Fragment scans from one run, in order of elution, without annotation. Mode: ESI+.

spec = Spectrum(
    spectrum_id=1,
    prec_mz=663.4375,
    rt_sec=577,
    mz_values=[663.4339, 447.2885, 123.0398, 329.1549, 181.0828, 115.0742, 117.0905, 389.2449, 209.0753, 197.0769, 175.1298, 137.0554, 211.0933, 563.3647, 195.0987, 237.1051, 255.1146, 193.0821],
    intensity_values=[100, 7, 7, 6, 6, 6, 5, 5, 5, 5, 5, 5, 4, 4, 4, 4, 3, 3]
)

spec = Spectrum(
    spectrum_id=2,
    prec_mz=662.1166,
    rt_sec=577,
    mz_values=[123.0397, 197.0760, 447.2882, 195.0971, 659.5105, 329.1558, 137.0552, 563.3683, 389.2450, 211.0935, 209.0740, 181.0809, 341.1526, 117.0891, 255.1138, 660.5115, 505.3257, 609.3700],
    intensity_values=[100, 74, 58, 50, 49, 48, 48, 47, 41, 39, 38, 37, 36, 34, 34, 33, 33, 32]
)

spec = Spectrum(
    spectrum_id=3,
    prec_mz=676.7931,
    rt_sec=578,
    mz_values=[329.1546, 123.0396, 181.0825, 197.0758, 255.1184, 673.4323, 117.0895, 137.0568, 673.7659, 621.4141, 447.2843, 211.0928, 183.0618, 673.5271, 505.3307, 223.0912, 175.1315, 341.1534],
    intensity_values=[100, 98, 97, 86, 82, 82, 72, 67, 64, 56, 50, 49, 46, 44, 43, 42, 41, 40]
)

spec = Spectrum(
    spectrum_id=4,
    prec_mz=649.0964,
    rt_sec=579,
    mz_values=[649.0914, 123.0398, 329.1537, 175.1305, 197.0756, 195.0959, 117.0899, 193.0807, 439.2756, 255.1166, 505.3244, 389.2456, 209.0743, 447.2845, 137.0558, 563.3672, 647.4398, 237.1080],
    intensity_values=[100, 8, 6, 6, 6, 5, 5, 4, 4, 4, 4, 4, 4, 4, 4, 4, 4, 4]
)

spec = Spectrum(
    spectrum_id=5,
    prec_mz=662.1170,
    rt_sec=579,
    mz_values=[137.0544, 123.0398, 197.0754, 181.0806, 329.1531, 659.5141, 195.0965, 209.0751, 658.7628, 175.1296, 660.5164, 255.1209, 253.1006, 447.2870, 341.1542, 117.0891, 237.1066, 123.0780],
    intensity_values=[100, 100, 95, 81, 80, 74, 65, 62, 60, 56, 56, 56, 53, 51, 49, 49, 48, 48]
)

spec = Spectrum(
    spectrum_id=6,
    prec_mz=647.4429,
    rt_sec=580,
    mz_values=[329.1526, 123.0406, 447.2880, 644.5193, 645.5135, 255.1175, 197.0762, 195.0955, 137.0560, 563.3719, 209.0751, 313.1594, 181.0810, 341.1513, 237.1069, 389.2439, 311.1422, 115.0729],
    intensity_values=[100, 96, 91, 75, 65, 58, 56, 55, 49, 49, 47, 44, 44, 41, 41, 41, 39, 38]
)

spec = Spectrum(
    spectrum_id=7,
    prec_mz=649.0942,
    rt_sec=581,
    mz_values=[649.0918, 329.1531, 123.0394, 389.2519, 447.2870, 255.1151, 181.0803, 117.0880, 89.0588, 197.0754, 563.3667, 175.1319, 505.3260, 647.4290, 345.1470, 123.0777, 237.1074, 267.1165],
    intensity_values=[100, 11, 8, 6, 6, 4, 4, 4, 4, 4, 4, 4, 4, 4, 3, 3, 3, 3]
)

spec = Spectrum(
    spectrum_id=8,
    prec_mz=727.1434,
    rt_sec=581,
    mz_values=[727.1395, 89.0582, 133.0834, 123.0410, 117.0909, 329.1530, 175.1310, 177.1109, 181.0828, 137.0545, 255.1167, 195.0972, 237.1093, 211.0934, 725.3750, 193.0788, 389.2365, 295.1503],
    intensity_values=[100, 6, 6, 4, 4, 4, 4, 4, 4, 3, 3, 3, 3, 3, 3, 3, 3, 3]
)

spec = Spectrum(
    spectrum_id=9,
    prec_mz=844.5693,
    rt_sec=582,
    mz_values=[844.5702, 447.2871, 621.4103, 563.3701, 505.3284, 737.4901, 389.2446, 679.4526, 117.0895, 175.1300, 795.5364, 186.1220, 123.0406, 157.0998, 99.0784, 564.3755, 133.0842, 738.4971],
    intensity_values=[100, 4, 4, 3, 3, 3, 3, 3, 2, 2, 2, 2, 2, 2, 1, 1, 1, 1]
)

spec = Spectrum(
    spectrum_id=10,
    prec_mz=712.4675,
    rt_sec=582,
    mz_values=[712.4642, 123.0406, 195.0975, 117.0885, 137.0547, 133.0832, 267.1159, 237.1069, 209.0758, 197.0764, 181.0809, 193.0831, 175.1304, 295.1478, 329.1521, 255.1146, 253.1013, 99.0793],
    intensity_values=[100, 6, 5, 4, 4, 4, 4, 4, 4, 3, 3, 3, 3, 3, 3, 3, 3, 3]
)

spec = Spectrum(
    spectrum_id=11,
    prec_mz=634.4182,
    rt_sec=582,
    mz_values=[634.4160, 329.1524, 123.0402, 181.0800, 137.0550, 195.0958, 405.2405, 255.1172, 389.2427, 447.2849, 505.3227, 631.4793, 237.1071, 631.4017, 209.0745, 571.4965, 533.3412, 197.0764],
    intensity_values=[100, 11, 11, 6, 6, 5, 4, 4, 4, 4, 4, 4, 4, 4, 3, 3, 3, 3]
)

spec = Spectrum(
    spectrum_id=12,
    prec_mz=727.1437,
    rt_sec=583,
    mz_values=[727.1400, 123.0402, 133.0828, 237.1082, 117.0889, 197.0751, 389.2447, 255.1174, 329.1534, 137.0553, 181.0808, 385.1759, 221.1105, 115.0728, 177.1088, 469.2835, 447.2842, 223.0892],
    intensity_values=[100, 9, 6, 5, 5, 4, 4, 4, 4, 4, 3, 3, 3, 3, 3, 3, 3, 3]
)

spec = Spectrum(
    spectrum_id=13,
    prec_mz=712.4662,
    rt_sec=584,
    mz_values=[712.4632, 123.0402, 197.0762, 117.0884, 237.1055, 133.0835, 255.1152, 193.0811, 99.0790, 89.0587, 137.0544, 329.1537, 209.0751, 177.1082, 115.0731, 369.1822, 679.4391, 175.1292],
    intensity_values=[100, 6, 5, 4, 4, 4, 4, 3, 3, 3, 3, 3, 3, 3, 3, 3, 3, 3]
)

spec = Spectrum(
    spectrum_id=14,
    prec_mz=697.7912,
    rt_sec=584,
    mz_values=[697.7892, 123.0402, 197.0761, 133.0831, 117.0884, 255.1171, 181.0816, 209.0764, 115.0740, 175.1293, 89.0582, 193.0799, 253.1012, 329.1534, 223.0914, 211.0915, 137.0553, 177.1111],
    intensity_values=[100, 7, 5, 5, 4, 4, 4, 3, 3, 3, 3, 3, 3, 3, 3, 3, 3, 2]
)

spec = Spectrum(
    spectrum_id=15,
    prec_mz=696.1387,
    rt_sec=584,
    mz_values=[123.0394, 117.0903, 181.0814, 197.0752, 211.0915, 133.0842, 255.1164, 209.0741, 237.1071, 389.2456, 177.1097, 99.0789, 175.1287, 195.0955, 137.0541, 329.1517, 447.2805, 193.0813],
    intensity_values=[100, 80, 58, 56, 53, 51, 50, 49, 46, 45, 45, 43, 42, 39, 38, 36, 32, 32]
)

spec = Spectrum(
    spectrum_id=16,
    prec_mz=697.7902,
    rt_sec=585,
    mz_values=[697.7885, 117.0892, 175.1304, 123.0395, 197.0752, 137.0554, 133.0844, 447.2865, 181.0805, 505.3276, 195.0972, 99.0786, 267.1143, 209.0756, 389.2437, 157.1190, 563.3667, 679.4448],
    intensity_values=[100, 7, 4, 4, 4, 4, 4, 3, 3, 3, 3, 3, 3, 3, 3, 3, 3, 3]
)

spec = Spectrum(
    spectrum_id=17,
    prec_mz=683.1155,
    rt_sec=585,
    mz_values=[683.1133, 123.0394, 117.0887, 137.0537, 197.0758, 181.0797, 209.0748, 237.1061, 323.1410, 133.0850, 255.1160, 329.1555, 681.3352, 251.1227, 193.0809, 267.1147, 211.0897, 195.0952],
    intensity_values=[100, 7, 6, 6, 4, 4, 4, 3, 3, 3, 3, 3, 3, 3, 3, 3, 3, 3]
)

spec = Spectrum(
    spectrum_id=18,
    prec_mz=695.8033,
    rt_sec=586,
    mz_values=[692.7811, 692.4424, 123.0400, 197.0764, 117.0883, 133.0833, 447.2859, 175.1305, 137.0544, 505.3311, 425.2524, 563.3690, 209.0744, 621.4133, 237.1064, 181.0802, 387.1894, 389.2468],
    intensity_values=[100, 89, 87, 78, 73, 71, 67, 66, 61, 59, 54, 49, 49, 49, 48, 47, 45, 44]
)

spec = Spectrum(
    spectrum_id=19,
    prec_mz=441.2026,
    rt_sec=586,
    mz_values=[123.0401, 251.1205, 223.0905, 237.1075, 255.1156, 197.0754, 195.0958, 121.0609, 209.0725, 193.0816, 137.0549, 181.0796, 235.1282, 253.1343, 123.0777, 183.0590, 439.2245, 237.1434],
    intensity_values=[100, 44, 42, 42, 40, 40, 37, 33, 32, 32, 29, 25, 24, 23, 23, 22, 22, 21]
)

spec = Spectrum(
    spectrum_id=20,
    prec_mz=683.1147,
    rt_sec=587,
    mz_values=[683.1113, 123.0392, 117.0886, 197.0747, 447.2852, 133.0843, 209.0744, 115.0738, 267.1152, 679.4510, 181.0816, 505.3266, 175.1294, 137.0543, 409.2575, 311.1407, 621.4125, 329.1520],
    intensity_values=[100, 7, 5, 4, 4, 3, 3, 3, 3, 3, 3, 3, 3, 3, 3, 3, 3, 3]
)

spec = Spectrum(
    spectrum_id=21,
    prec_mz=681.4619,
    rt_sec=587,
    mz_values=[123.0387, 117.0888, 679.4409, 137.0549, 679.1789, 175.1306, 505.3294, 447.2827, 157.1202, 678.9276, 197.0744, 211.0909, 181.0812, 461.2807, 99.0783, 271.1094, 678.1099, 403.2425],
    intensity_values=[100, 70, 65, 65, 59, 53, 49, 45, 43, 38, 38, 38, 37, 34, 34, 32, 31, 31]
)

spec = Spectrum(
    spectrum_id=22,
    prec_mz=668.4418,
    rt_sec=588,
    mz_values=[668.4364, 123.0398, 137.0554, 117.0892, 329.1522, 181.0795, 175.1295, 195.0967, 197.0744, 133.0843, 221.1138, 447.2838, 251.1210, 237.1058, 621.4097, 253.1021, 313.1579, 367.1676],
    intensity_values=[100, 8, 6, 6, 5, 5, 5, 4, 4, 4, 4, 3, 3, 3, 3, 3, 3, 3]
)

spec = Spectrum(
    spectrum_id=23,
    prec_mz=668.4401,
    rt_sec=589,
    mz_values=[668.4366, 123.0401, 181.0812, 197.0754, 329.1539, 137.0546, 447.2850, 175.1305, 195.0959, 237.1025, 157.1184, 563.3668, 209.0752, 505.3244, 255.1194, 193.0797, 211.0905, 117.0878],
    intensity_values=[100, 6, 5, 5, 5, 4, 4, 4, 4, 4, 3, 3, 3, 3, 3, 3, 3, 3]
)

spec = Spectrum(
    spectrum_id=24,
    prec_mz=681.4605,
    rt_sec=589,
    mz_values=[123.0394, 181.0804, 679.4476, 117.0891, 447.2859, 621.4076, 403.2376, 678.4433, 563.3681, 389.2461, 237.1068, 678.1065, 197.0744, 137.0545, 505.3214, 432.2644, 255.1160, 490.3062],
    intensity_values=[100, 90, 78, 72, 72, 66, 63, 61, 59, 58, 56, 56, 56, 55, 54, 54, 53, 48]
)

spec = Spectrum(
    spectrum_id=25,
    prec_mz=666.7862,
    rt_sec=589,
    mz_values=[197.0736, 329.1505, 117.0889, 123.0392, 137.0541, 389.2433, 621.4131, 181.0806, 447.2894, 195.0955, 505.3261, 255.1167, 663.4273, 237.1062, 311.1429, 449.2617, 193.0809, 391.2271],
    intensity_values=[100, 87, 84, 83, 78, 72, 68, 63, 62, 61, 57, 56, 53, 53, 49, 47, 44, 44]
)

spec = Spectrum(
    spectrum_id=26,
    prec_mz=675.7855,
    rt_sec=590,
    mz_values=[123.0392, 329.1506, 117.0900, 197.0747, 137.0555, 181.0805, 175.1287, 255.1140, 673.5452, 389.2462, 209.0749, 99.0789, 313.1544, 505.3254, 461.2783, 377.2087, 673.4924, 447.2888],
    intensity_values=[100, 77, 68, 64, 61, 59, 55, 51, 51, 50, 48, 46, 43, 42, 38, 38, 37, 37]
)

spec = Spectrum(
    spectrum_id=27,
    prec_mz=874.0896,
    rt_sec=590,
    mz_values=[874.0891, 447.2850, 621.4073, 505.3261, 872.5836, 679.4503, 563.3659, 389.2452, 737.4887, 117.0890, 175.1302, 795.5345, 186.1201, 157.1191, 853.5683, 680.4495, 233.1723, 738.4978],
    intensity_values=[100, 4, 4, 4, 3, 3, 3, 3, 3, 3, 3, 2, 2, 2, 2, 2, 2, 2]
)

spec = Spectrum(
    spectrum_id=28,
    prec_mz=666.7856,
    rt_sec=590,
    mz_values=[123.0390, 329.1510, 117.0891, 447.2795, 505.3257, 181.0802, 563.3684, 197.0742, 410.2505, 255.1172, 251.1215, 526.3253, 175.1297, 468.2961, 195.0949, 211.0909, 623.3854, 389.2483],
    intensity_values=[100, 73, 69, 62, 62, 60, 56, 56, 53, 52, 51, 50, 49, 48, 47, 47, 47, 46]
)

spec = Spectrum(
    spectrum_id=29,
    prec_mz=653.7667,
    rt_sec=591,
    mz_values=[653.7624, 123.0400, 329.1517, 117.0889, 389.2441, 181.0796, 621.4083, 405.2382, 447.2857, 137.0539, 175.1306, 237.1064, 563.3682, 211.0900, 351.2152, 209.0753, 97.0630, 341.1521],
    intensity_values=[100, 6, 4, 4, 4, 4, 4, 4, 3, 3, 3, 3, 3, 3, 3, 3, 3, 3]
)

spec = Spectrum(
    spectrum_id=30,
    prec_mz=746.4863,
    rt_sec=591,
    mz_values=[746.4834, 133.0834, 137.0542, 89.0581, 123.0385, 117.0881, 385.1766, 255.1161, 177.1077, 195.0973, 197.0758, 329.1530, 115.0736, 387.1964, 165.0956, 181.0798, 253.1010, 251.1195],
    intensity_values=[100, 5, 4, 4, 4, 3, 3, 3, 3, 3, 3, 3, 2, 2, 2, 2, 2, 2]
)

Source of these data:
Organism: Mus musculus
Instrument: maXis
Preparation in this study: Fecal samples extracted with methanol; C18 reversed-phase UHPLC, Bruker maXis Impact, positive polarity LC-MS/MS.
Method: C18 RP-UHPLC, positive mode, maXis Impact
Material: feces
Extract: methanol
Data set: SEED Mouse Fecal
MassIVE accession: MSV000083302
